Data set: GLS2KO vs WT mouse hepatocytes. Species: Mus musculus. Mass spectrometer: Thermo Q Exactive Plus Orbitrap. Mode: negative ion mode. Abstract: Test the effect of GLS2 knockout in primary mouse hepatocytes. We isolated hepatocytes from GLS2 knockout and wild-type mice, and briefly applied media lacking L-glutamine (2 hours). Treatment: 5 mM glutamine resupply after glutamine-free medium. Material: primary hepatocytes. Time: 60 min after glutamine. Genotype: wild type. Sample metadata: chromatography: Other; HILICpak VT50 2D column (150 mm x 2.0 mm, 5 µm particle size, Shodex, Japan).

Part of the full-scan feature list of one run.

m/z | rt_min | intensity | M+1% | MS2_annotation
126.7598 | 16.55 | 3.5e5 | - |
127.0514 | 16.63 | 4.4e5 | - |
126.7594 | 16.78 | 5.8e5 | - |
127.0511 | 16.78 | 4.2e5 | - |
126.7592 | 16.82 | 3.6e5 | - |
228.0649 | 16.86 | 2.7e5 | - |
236.0159 | 17.01 | 3.7e5 | 6 |
127.0514 | 17.04 | 6.9e5 | - |
295.9410 | 17.05 | 7.3e5 | 6 |
327.9076 | 17.07 | 8.2e5 | - |
188.9059 | 17.10 | 2.7e5 | - |
159.0110 | 17.12 | 4.8e5 | - |
127.0512 | 17.22 | 1.2e6 | - |
126.7601 | 17.25 | 5.3e5 | - |
270.8129 | 17.25 | 4.6e5 | - |
145.8670 | 17.25 | 3.4e5 | - |
359.0462 | 17.26 | 4.1e5 | - |
126.7593 | 17.37 | 1.5e6 | - |
145.8658 | 17.37 | 1.0e6 | 6 |
98.8487 | 17.37 | 3.1e5 | - |
127.0514 | 17.41 | 1.1e6 | - |
146.2263 | 17.41 | 7.7e5 | - |
126.9255 | 17.43 | 3.0e5 | - |
146.0462 | 17.46 | 1.4e8 | - | C5H8NO4-
128.0356 | 17.46 | 1.1e7 | 6 | C5H6NO3-
102.0563 | 17.46 | 1.0e7 | 4 |
148.0504 | 17.46 | 1.1e6 | 4 |
147.0433 | 17.46 | 4.9e5 | - |
126.9246 | 17.46 | 3.1e5 | - |
126.7600 | 17.47 | 5.5e5 | - |
126.8851 | 17.47 | 3.6e5 | - |
126.7596 | 17.48 | 1.2e6 | - |
126.9053 | 17.51 | 1.8e8 | - |
98.9493 | 17.51 | 3.4e7 | 0 |
371.9342 | 17.51 | 9.3e6 | 6 |
147.0495 | 17.51 | 7.6e6 | 2 |
315.0820 | 17.51 | 5.5e6 | 10 |
337.0641 | 17.51 | 1.5e6 | - |
168.0282 | 17.51 | 7.0e5 | - |
165.0197 | 17.51 | 3.3e5 | - |
190.8852 | 17.51 | 2.9e5 | - |
343.9780 | 17.52 | 8.1e5 | 6 |
214.0339 | 17.52 | 7.9e5 | - | C6H9NNaO6-
159.0110 | 17.52 | 4.6e5 | - |
101.0247 | 17.54 | 7.8e5 | 4 |
127.0512 | 17.54 | 7.7e5 | - |
160.0255 | 17.54 | 4.3e5 | 4 | C5H6NO5-
273.9588 | 17.55 | 3.3e5 | 8 |
327.9077 | 17.68 | 1.0e6 | - |
126.7591 | 17.68 | 8.5e5 | - |
168.0283 | 17.68 | 4.7e5 | 5 |
188.9060 | 17.68 | 3.4e5 | - |
127.0513 | 17.71 | 9.9e5 | - |
98.0250 | 17.74 | 4.7e6 | 4 |
127.0511 | 17.74 | 6.2e5 | - |
126.7591 | 17.82 | 3.9e5 | - |
236.0159 | 17.85 | 3.5e5 | 5 |
126.7593 | 17.93 | 4.0e5 | - |
127.0514 | 17.94 | 3.3e5 | - |
127.0514 | 18.00 | 3.6e5 | - |
126.7592 | 18.05 | 3.8e5 | - |
127.0513 | 18.16 | 5.2e5 | - |
132.0305 | 18.39 | 9.0e6 | 0 |
281.9253 | 18.39 | 9.1e5 | 4 |
287.0505 | 18.39 | 8.0e5 | - |
88.0406 | 18.39 | 7.8e5 | 4 |
133.0338 | 18.39 | 4.2e5 | 18 |
222.0002 | 18.39 | 3.8e5 | - |
200.0183 | 18.39 | 3.7e5 | - | C5H7NNaO6-
126.7593 | 18.49 | 4.0e5 | - |
127.0511 | 18.63 | 4.6e5 | - |
126.7598 | 18.69 | 3.6e5 | - |
126.7592 | 18.71 | 4.3e5 | - |
126.7590 | 18.77 | 5.6e5 | - |
127.0514 | 18.77 | 4.9e5 | - |
292.7741 | 18.77 | 3.0e5 | - |
127.0514 | 18.92 | 5.3e5 | - |
126.7590 | 18.93 | 4.6e5 | - |
126.7593 | 19.01 | 3.1e5 | - |
112.9860 | 19.11 | 3.2e6 | - | C2F3O2-
126.7595 | 19.11 | 2.7e5 | - |
127.0516 | 19.14 | 4.0e5 | - |
127.0512 | 19.35 | 5.5e5 | - |
126.7591 | 19.36 | 5.4e5 | - |
276.8000 | 19.49 | 5.7e6 | - |
194.8930 | 19.49 | 6.5e5 | - |
127.0515 | 19.58 | 3.3e5 | - |
126.7590 | 19.64 | 3.1e5 | - |
127.0513 | 19.65 | 4.0e5 | - |
127.0513 | 19.89 | 3.5e5 | - |
126.7592 | 19.90 | 4.2e5 | - |
126.7598 | 19.96 | 4.0e5 | - |
117.0197 | 19.97 | 1.3e6 | 4 | C4H5O4-
127.0512 | 19.97 | 5.1e5 | - |
160.0620 | 19.97 | 3.6e5 | - | C6H10NO4-
127.0516 | 19.99 | 4.2e5 | - |
126.7594 | 20.02 | 2.8e5 | - |
288.1209 | 20.12 | 3.0e5 | 11 |
345.0809 | 20.19 | 3.9e5 | 10 |
126.7591 | 20.30 | 3.4e5 | - |
146.0462 | 20.37 | 1.4e6 | 4 |
127.0511 | 20.55 | 5.6e5 | - |
126.7591 | 20.59 | 5.5e5 | - |
127.0514 | 20.75 | 4.1e5 | - |
126.7598 | 20.78 | 3.3e5 | - |
248.8440 | 20.87 | 7.9e5 | - |
126.7592 | 20.93 | 5.7e5 | - |
127.0513 | 21.10 | 3.0e5 | - |
126.7590 | 21.10 | 2.9e5 | - |
306.0776 | 21.34 | 3.5e6 | 9 |
127.0513 | 21.34 | 5.7e5 | - |
127.0516 | 21.41 | 3.3e5 | - |
433.9905 | 21.46 | 6.3e5 | - |
328.0597 | 21.46 | 6.3e5 | 11 |
126.7591 | 21.48 | 3.3e5 | - |
126.7591 | 21.69 | 4.1e5 | - |
127.0511 | 21.69 | 3.7e5 | - |
126.7594 | 21.78 | 3.6e5 | - |
127.0513 | 21.96 | 3.7e5 | - |
126.7593 | 22.01 | 3.8e5 | - |
103.0404 | 22.17 | 5.9e5 | - | C4H7O3-
127.0512 | 22.17 | 3.7e5 | - |
126.7592 | 22.25 | 3.7e5 | - |
276.8000 | 22.29 | 3.6e6 | - |
248.8439 | 22.31 | 7.6e5 | - |
127.0512 | 22.31 | 3.5e5 | - |
343.9780 | 22.44 | 4.0e5 | 5 |
126.7593 | 22.44 | 3.6e5 | - |
380.7155 | 22.49 | 4.1e6 | - |
341.9234 | 22.49 | 4.0e6 | 5 |
299.9515 | 22.49 | 1.7e6 | 3 |
216.9291 | 22.49 | 8.8e5 | - |
313.9672 | 22.49 | 6.6e5 | 5 |
355.9391 | 22.49 | 6.1e5 | 6 |
254.8180 | 22.49 | 4.2e5 | - |
215.8383 | 22.49 | 2.8e5 | - |
188.9060 | 22.50 | 3.5e5 | - |
96.9699 | 22.54 | 2.6e7 | - |
314.9064 | 22.54 | 1.2e6 | - |
127.0513 | 22.54 | 2.8e5 | - |
176.9364 | 22.56 | 7.1e6 | 0 |
412.8839 | 22.57 | 8.6e5 | - |
194.9470 | 22.60 | 1.1e7 | - |
78.9592 | 22.60 | 4.3e6 | 0 |
224.8826 | 22.60 | 1.7e6 | - |
292.9243 | 22.62 | 1.4e6 | - |
127.0513 | 22.70 | 3.3e5 | - |
96.9607 | 22.76 | 4.7e5 | - |
126.7591 | 22.79 | 3.5e5 | - |
126.7593 | 22.88 | 3.7e5 | - |
98.9493 | 23.07 | 2.0e7 | - |
100.9463 | 23.07 | 6.6e6 | - |
268.9840 | 23.07 | 6.6e5 | 3 |
96.9606 | 23.07 | 3.6e5 | - |
127.0514 | 23.10 | 2.7e5 | - |
145.0510 | 23.18 | 8.8e5 | 5 | C6H9O4-
117.0197 | 23.18 | 8.2e5 | 3 |
165.0198 | 23.18 | 5.5e5 | 7 |
131.0353 | 23.18 | 3.6e5 | 6 | C5H7O4-
147.0303 | 23.18 | 2.9e5 | - |
327.9077 | 23.20 | 9.3e6 | - |
171.0069 | 23.20 | 2.2e6 | 3 |
164.9575 | 23.20 | 6.7e5 | - |
127.0512 | 23.20 | 5.6e5 | - |
328.9110 | 23.26 | 3.8e5 | - |
127.0513 | 23.46 | 4.7e5 | - |
126.7589 | 23.46 | 3.0e5 | - |
371.9342 | 23.49 | 6.0e6 | 6 |
343.9781 | 23.49 | 5.0e5 | 6 |
270.8129 | 23.49 | 3.5e5 | - |
126.7596 | 23.61 | 3.4e5 | - |
75.0089 | 23.65 | 5.8e6 | - |
127.0511 | 23.65 | 3.6e5 | - |
161.0460 | 23.72 | 4.1e5 | - | C6H9O5-
126.7592 | 23.75 | 3.8e5 | - |
126.7590 | 23.77 | 3.7e5 | - |
133.0145 | 23.98 | 3.2e7 | 5 | C4H5O5-
115.0040 | 23.98 | 2.5e6 | 4 |
260.9272 | 23.98 | 4.4e5 | 4 |
282.9093 | 23.98 | 3.7e5 | 5 |
89.0247 | 24.01 | 3.7e5 | 3 |
133.1711 | 24.02 | 2.9e5 | - |
127.0513 | 24.04 | 5.1e5 | - |
126.7592 | 24.04 | 4.6e5 | - |
127.0511 | 24.20 | 3.4e5 | - |
188.0570 | 24.38 | 4.6e6 | 7 |
315.9699 | 24.38 | 3.1e5 | 8 |
126.7590 | 24.42 | 4.8e5 | - |
127.0514 | 24.42 | 4.0e5 | - |
127.0516 | 24.45 | 3.9e5 | - |
126.7591 | 24.59 | 5.1e5 | - |
127.0511 | 24.59 | 4.2e5 | - |
145.0146 | 24.73 | 5.2e5 | - |
101.0247 | 24.73 | 2.7e5 | 5 |
126.7595 | 24.80 | 3.3e5 | - |
127.0513 | 24.81 | 3.7e5 | - |
127.0514 | 24.90 | 6.5e5 | - |
126.7591 | 24.93 | 4.2e5 | - |
126.7596 | 25.03 | 3.5e5 | - |
126.7589 | 25.09 | 3.9e5 | - |
